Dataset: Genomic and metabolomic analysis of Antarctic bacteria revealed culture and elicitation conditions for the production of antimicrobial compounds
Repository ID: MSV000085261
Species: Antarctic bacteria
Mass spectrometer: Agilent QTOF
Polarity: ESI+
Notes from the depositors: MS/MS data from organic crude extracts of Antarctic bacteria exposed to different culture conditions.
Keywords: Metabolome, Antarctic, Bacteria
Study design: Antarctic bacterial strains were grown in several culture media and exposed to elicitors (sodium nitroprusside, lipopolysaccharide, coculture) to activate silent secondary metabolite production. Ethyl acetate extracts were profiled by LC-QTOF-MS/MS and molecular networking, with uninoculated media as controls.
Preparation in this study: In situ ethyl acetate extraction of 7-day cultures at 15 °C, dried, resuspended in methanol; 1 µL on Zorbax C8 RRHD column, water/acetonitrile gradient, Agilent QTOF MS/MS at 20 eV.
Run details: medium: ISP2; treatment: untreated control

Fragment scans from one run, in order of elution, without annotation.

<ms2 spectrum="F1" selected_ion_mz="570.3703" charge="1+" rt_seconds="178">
<moz>570.376 381.296 84.088 382.420 415.284 195.019 359.873 283.108 382.306 213.075</moz>
<ab>1.000 0.238 0.100 0.093 0.065 0.058 0.043 0.041 0.035 0.027</ab>
</ms2>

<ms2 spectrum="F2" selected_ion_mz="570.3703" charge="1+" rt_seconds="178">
<moz>381.297 129.081 416.221 383.297 213.066 570.365 457.268 255.093 382.295 190.081</moz>
<ab>1.000 0.364 0.347 0.259 0.233 0.228 0.209 0.199 0.131 0.124</ab>
</ms2>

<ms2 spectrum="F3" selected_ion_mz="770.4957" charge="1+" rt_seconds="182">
<moz>770.499 493.301 721.450 112.083 703.429 421.251 417.275 727.175 722.477 722.431</moz>
<ab>1.000 0.061 0.055 0.051 0.038 0.035 0.034 0.033 0.031 0.029</ab>
</ms2>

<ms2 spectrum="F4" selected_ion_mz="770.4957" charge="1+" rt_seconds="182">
<moz>721.437 703.447 704.441 722.446 349.227 279.154 391.287 137.127 685.431 345.194</moz>
<ab>1.000 0.939 0.448 0.318 0.309 0.308 0.290 0.281 0.268 0.259</ab>
</ms2>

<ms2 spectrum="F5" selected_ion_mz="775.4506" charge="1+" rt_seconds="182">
<moz>775.457 713.459 607.828 222.828 375.123 413.198 642.089 714.487 664.362 715.030</moz>
<ab>1.000 0.119 0.052 0.043 0.038 0.035 0.030 0.022 0.022 0.015</ab>
</ms2>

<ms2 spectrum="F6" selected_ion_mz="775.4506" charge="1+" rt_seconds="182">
<moz>775.453 713.461 710.416 586.317 710.276 711.414 718.474 715.466 706.200 616.210</moz>
<ab>1.000 0.189 0.047 0.045 0.040 0.039 0.036 0.029 0.028 0.027</ab>
</ms2>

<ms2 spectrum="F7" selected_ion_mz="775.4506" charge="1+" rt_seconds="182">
<moz>713.456 775.450 714.453 485.065 559.302 125.092 689.122 565.349 571.260 453.167</moz>
<ab>1.000 0.793 0.724 0.182 0.148 0.147 0.131 0.128 0.128 0.122</ab>
</ms2>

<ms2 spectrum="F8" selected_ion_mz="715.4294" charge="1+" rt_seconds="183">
<moz>715.436 651.172 234.970 225.066 672.426 711.449 671.454 385.915 712.373 410.056</moz>
<ab>1.000 0.015 0.015 0.014 0.009 0.009 0.009 0.008 0.008 0.006</ab>
</ms2>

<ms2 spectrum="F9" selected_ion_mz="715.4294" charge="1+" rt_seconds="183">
<moz>715.435 80.024 221.168 207.096 249.185 239.232 671.430 379.281 119.004 95.083</moz>
<ab>1.000 0.050 0.042 0.042 0.038 0.036 0.033 0.030 0.029 0.027</ab>
</ms2>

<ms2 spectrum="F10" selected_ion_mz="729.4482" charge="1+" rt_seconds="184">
<moz>729.457 681.456 541.374 160.141 184.834 717.512 71.922 669.065</moz>
<ab>1.000 0.032 0.022 0.022 0.022 0.020 0.019 0.007</ab>
</ms2>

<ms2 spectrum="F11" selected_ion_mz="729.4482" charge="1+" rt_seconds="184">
<moz>729.452 87.044 73.050 73.023 293.221 699.445 435.239 320.185 663.452 725.322</moz>
<ab>1.000 0.115 0.074 0.071 0.046 0.027 0.022 0.021 0.019 0.018</ab>
</ms2>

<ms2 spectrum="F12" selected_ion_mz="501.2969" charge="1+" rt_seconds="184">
<moz>501.302 467.304 265.953 410.261</moz>
<ab>1.000 0.135 0.107 0.084</ab>
</ms2>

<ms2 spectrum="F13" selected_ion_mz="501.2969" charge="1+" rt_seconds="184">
<moz>501.304 87.052 129.994 309.205 498.399</moz>
<ab>1.000 0.274 0.270 0.246 0.043</ab>
</ms2>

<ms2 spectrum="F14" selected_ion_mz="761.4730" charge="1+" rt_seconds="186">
<moz>761.483</moz>
<ab>1.000</ab>
</ms2>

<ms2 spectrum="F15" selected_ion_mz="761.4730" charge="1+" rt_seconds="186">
<moz>761.484</moz>
<ab>1.000</ab>
</ms2>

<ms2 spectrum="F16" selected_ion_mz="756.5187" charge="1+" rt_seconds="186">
<moz>756.526 689.467 671.457 283.186 265.179 461.320 225.180 389.265 690.456 149.098</moz>
<ab>1.000 0.032 0.022 0.014 0.013 0.010 0.009 0.009 0.008 0.007</ab>
</ms2>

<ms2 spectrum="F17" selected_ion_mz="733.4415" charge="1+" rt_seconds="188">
<moz>733.452 153.061 695.327 698.970 624.246 715.472 430.904</moz>
<ab>1.000 0.048 0.016 0.015 0.014 0.009 0.007</ab>
</ms2>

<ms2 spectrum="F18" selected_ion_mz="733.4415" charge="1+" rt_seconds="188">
<moz>733.450 689.487 526.347 716.466 303.211 689.441 339.278 245.020 690.461 669.459</moz>
<ab>1.000 0.028 0.023 0.014 0.013 0.009 0.008 0.007 0.007 0.006</ab>
</ms2>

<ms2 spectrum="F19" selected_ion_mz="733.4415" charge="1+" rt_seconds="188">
<moz>733.450 237.102 188.075 689.458 469.484 310.320 716.447 703.127 715.941 461.277</moz>
<ab>1.000 0.076 0.065 0.049 0.028 0.027 0.027 0.026 0.026 0.021</ab>
</ms2>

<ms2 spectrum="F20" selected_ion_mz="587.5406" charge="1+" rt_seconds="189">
<moz>587.546 587.428 587.393 587.122</moz>
<ab>1.000 0.013 0.009 0.008</ab>
</ms2>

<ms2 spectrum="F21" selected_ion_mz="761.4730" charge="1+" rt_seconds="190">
<moz>761.478 146.058 356.072 507.246 221.084 551.371 195.053 495.377 716.363 633.320</moz>
<ab>1.000 0.054 0.041 0.039 0.035 0.029 0.028 0.026 0.026 0.024</ab>
</ms2>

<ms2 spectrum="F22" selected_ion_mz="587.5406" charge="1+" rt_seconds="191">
<moz>587.549 474.831</moz>
<ab>1.000 0.006</ab>
</ms2>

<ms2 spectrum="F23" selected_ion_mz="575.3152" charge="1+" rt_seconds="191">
<moz>575.321 575.404 573.848 574.847</moz>
<ab>1.000 0.018 0.006 0.005</ab>
</ms2>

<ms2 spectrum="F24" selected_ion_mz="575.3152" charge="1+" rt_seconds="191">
<moz>575.323 563.060</moz>
<ab>1.000 0.008</ab>
</ms2>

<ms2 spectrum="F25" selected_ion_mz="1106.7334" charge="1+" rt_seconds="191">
<moz>1106.744 320.188 1000.591 1060.546 1099.533 1007.066 290.239 1061.547</moz>
<ab>1.000 0.060 0.050 0.043 0.023 0.021 0.018 0.015</ab>
</ms2>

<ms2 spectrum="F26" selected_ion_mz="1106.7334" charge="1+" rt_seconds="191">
<moz>1106.740 57.034 903.575 117.089 158.959 1032.549 902.588 924.612 603.352 847.613</moz>
<ab>1.000 0.523 0.319 0.242 0.189 0.166 0.118 0.101 0.093 0.087</ab>
</ms2>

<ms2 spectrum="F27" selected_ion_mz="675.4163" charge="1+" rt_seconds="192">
<moz>675.425 675.891 675.611</moz>
<ab>1.000 0.008 0.006</ab>
</ms2>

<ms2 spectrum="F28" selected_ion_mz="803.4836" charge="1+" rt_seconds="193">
<moz>803.495</moz>
<ab>1.000</ab>
</ms2>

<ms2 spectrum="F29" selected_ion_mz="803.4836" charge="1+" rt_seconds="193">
<moz>803.495</moz>
<ab>1.000</ab>
</ms2>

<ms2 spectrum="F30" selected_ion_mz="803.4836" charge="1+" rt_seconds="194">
<moz>803.494</moz>
<ab>1.000</ab>
</ms2>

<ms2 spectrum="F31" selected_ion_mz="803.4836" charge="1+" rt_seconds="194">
<moz>803.494 803.418</moz>
<ab>1.000 0.006</ab>
</ms2>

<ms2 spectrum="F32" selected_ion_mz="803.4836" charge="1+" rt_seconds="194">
<moz>803.493</moz>
<ab>1.000</ab>
</ms2>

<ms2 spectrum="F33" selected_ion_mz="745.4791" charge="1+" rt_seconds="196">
<moz>140.067 452.886 504.989 371.236 400.939 743.708 68.012 731.476</moz>
<ab>1.000 0.598 0.566 0.537 0.524 0.442 0.378 0.175</ab>
</ms2>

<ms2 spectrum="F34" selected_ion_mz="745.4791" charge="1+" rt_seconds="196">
<moz>745.486 225.242 373.230 544.331 692.894 434.085 308.118 729.479 463.358 134.045</moz>
<ab>1.000 0.131 0.106 0.073 0.059 0.055 0.052 0.033 0.026 0.025</ab>
</ms2>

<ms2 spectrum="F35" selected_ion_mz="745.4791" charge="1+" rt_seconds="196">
<moz>745.488 729.448 730.452 85.097 193.118 125.091 686.496 178.128 333.232 731.445</moz>
<ab>1.000 0.762 0.523 0.252 0.195 0.184 0.160 0.159 0.132 0.129</ab>
</ms2>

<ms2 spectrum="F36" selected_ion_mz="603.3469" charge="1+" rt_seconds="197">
<moz>603.352 83.088 149.039 55.053 89.056 559.340 69.068 86.093 142.058 111.078</moz>
<ab>1.000 0.140 0.111 0.106 0.098 0.086 0.085 0.070 0.065 0.058</ab>
</ms2>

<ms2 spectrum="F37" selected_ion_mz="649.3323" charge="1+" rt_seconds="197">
<moz>649.340 119.084 237.108 117.088 256.988 357.286 376.304 341.311 372.285 617.471</moz>
<ab>1.000 0.050 0.026 0.015 0.014 0.013 0.012 0.011 0.010 0.010</ab>
</ms2>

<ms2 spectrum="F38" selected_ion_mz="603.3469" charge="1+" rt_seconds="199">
<moz>603.354 305.290 149.990 341.368</moz>
<ab>1.000 0.023 0.023 0.013</ab>
</ms2>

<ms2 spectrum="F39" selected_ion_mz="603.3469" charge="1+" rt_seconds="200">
<moz>603.351 69.068 225.035 350.195 319.085 354.286 458.791</moz>
<ab>1.000 0.136 0.115 0.090 0.071 0.059 0.055</ab>
</ms2>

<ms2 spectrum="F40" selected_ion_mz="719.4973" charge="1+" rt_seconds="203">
<moz>719.507 435.231 436.241 437.232 453.237 410.301 717.289 647.472 714.958</moz>
<ab>1.000 0.135 0.021 0.016 0.014 0.008 0.005 0.005 0.005</ab>
</ms2>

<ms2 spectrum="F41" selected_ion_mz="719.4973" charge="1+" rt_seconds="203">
<moz>719.507 435.232 436.235 453.240 436.141 437.232 702.754 87.080 151.072 88.051</moz>
<ab>1.000 0.567 0.145 0.058 0.027 0.026 0.026 0.024 0.023 0.023</ab>
</ms2>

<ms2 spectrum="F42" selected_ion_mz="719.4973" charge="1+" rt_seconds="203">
<moz>435.234 436.237 453.242 437.241 454.245 86.093 221.123</moz>
<ab>1.000 0.303 0.069 0.059 0.041 0.022 0.020</ab>
</ms2>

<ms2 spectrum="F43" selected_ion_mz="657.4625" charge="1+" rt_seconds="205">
<moz>657.470 345.242 575.425 641.433 236.037 554.021</moz>
<ab>1.000 0.035 0.029 0.019 0.013 0.012</ab>
</ms2>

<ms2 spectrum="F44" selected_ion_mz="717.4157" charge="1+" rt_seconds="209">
<moz>717.421 497.276 702.742 700.062 343.359 649.172 647.349 454.396 490.327 498.283</moz>
<ab>1.000 0.103 0.044 0.040 0.030 0.029 0.028 0.022 0.022 0.020</ab>
</ms2>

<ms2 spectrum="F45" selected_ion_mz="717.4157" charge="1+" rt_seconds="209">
<moz>717.422 497.278 164.148 311.290 195.001 407.914 175.058 436.238 199.124 86.099</moz>
<ab>1.000 0.424 0.281 0.249 0.221 0.211 0.180 0.155 0.083 0.083</ab>
</ms2>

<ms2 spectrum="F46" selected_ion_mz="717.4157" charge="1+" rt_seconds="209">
<moz>497.275 498.277 136.091 584.384 307.267 228.146 387.045 449.451 221.148 137.092</moz>
<ab>1.000 0.356 0.292 0.262 0.251 0.187 0.186 0.170 0.168 0.159</ab>
</ms2>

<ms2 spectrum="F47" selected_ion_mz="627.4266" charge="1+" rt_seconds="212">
<moz>627.433 237.074 95.084 458.393 252.095 281.252 209.105 494.366 593.489 355.276</moz>
<ab>1.000 0.042 0.026 0.025 0.021 0.018 0.015 0.014 0.014 0.013</ab>
</ms2>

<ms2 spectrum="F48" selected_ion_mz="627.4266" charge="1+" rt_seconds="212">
<moz>627.432 307.257 172.086 493.375 625.750 295.142 341.306 74.061 355.277 609.091</moz>
<ab>1.000 0.032 0.029 0.025 0.022 0.022 0.020 0.019 0.019 0.018</ab>
</ms2>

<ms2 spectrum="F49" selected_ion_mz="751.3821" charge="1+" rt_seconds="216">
<moz>751.390 565.468 119.084 325.192 563.454 737.526 599.073</moz>
<ab>1.000 0.022 0.013 0.012 0.012 0.008 0.005</ab>
</ms2>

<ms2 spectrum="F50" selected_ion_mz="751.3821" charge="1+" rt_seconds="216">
<moz>751.391 563.454 190.081 564.465 563.499 303.331 101.092 450.469 510.334 474.465</moz>
<ab>1.000 0.058 0.027 0.025 0.021 0.018 0.018 0.016 0.016 0.016</ab>
</ms2>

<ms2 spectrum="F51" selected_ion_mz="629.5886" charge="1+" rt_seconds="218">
<moz>629.597 585.520</moz>
<ab>1.000 0.007</ab>
</ms2>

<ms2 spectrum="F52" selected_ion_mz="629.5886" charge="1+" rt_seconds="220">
<moz>629.596 511.108</moz>
<ab>1.000 0.006</ab>
</ms2>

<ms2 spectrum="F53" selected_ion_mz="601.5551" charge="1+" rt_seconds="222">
<moz>601.563 283.262 311.296 490.302 89.058 379.143 548.351 492.263 340.183 284.272</moz>
<ab>1.000 0.081 0.048 0.033 0.031 0.023 0.014 0.014 0.012 0.011</ab>
</ms2>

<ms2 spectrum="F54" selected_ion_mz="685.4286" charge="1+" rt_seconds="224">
<moz>685.437 125.128</moz>
<ab>1.000 0.005</ab>
</ms2>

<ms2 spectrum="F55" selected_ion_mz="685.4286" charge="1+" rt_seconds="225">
<moz>685.437</moz>
<ab>1.000</ab>
</ms2>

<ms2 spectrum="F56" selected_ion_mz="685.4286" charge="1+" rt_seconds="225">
<moz>685.437</moz>
<ab>1.000</ab>
</ms2>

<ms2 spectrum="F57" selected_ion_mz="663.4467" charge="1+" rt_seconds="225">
<moz>495.267 439.204 496.269 440.209 57.070 551.329 383.143 552.331 327.076 497.274</moz>
<ab>1.000 0.490 0.334 0.191 0.154 0.136 0.120 0.086 0.046 0.044</ab>
</ms2>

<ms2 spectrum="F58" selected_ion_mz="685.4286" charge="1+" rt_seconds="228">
<moz>685.437 488.519</moz>
<ab>1.000 0.005</ab>
</ms2>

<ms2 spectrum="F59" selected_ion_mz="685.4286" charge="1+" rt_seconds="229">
<moz>685.437 685.528</moz>
<ab>1.000 0.113</ab>
</ms2>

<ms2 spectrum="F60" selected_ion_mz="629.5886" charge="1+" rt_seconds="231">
<moz>629.596 366.365 293.210 586.569 627.369 627.498 627.931 585.534</moz>
<ab>1.000 0.024 0.015 0.009 0.007 0.006 0.006 0.005</ab>
</ms2>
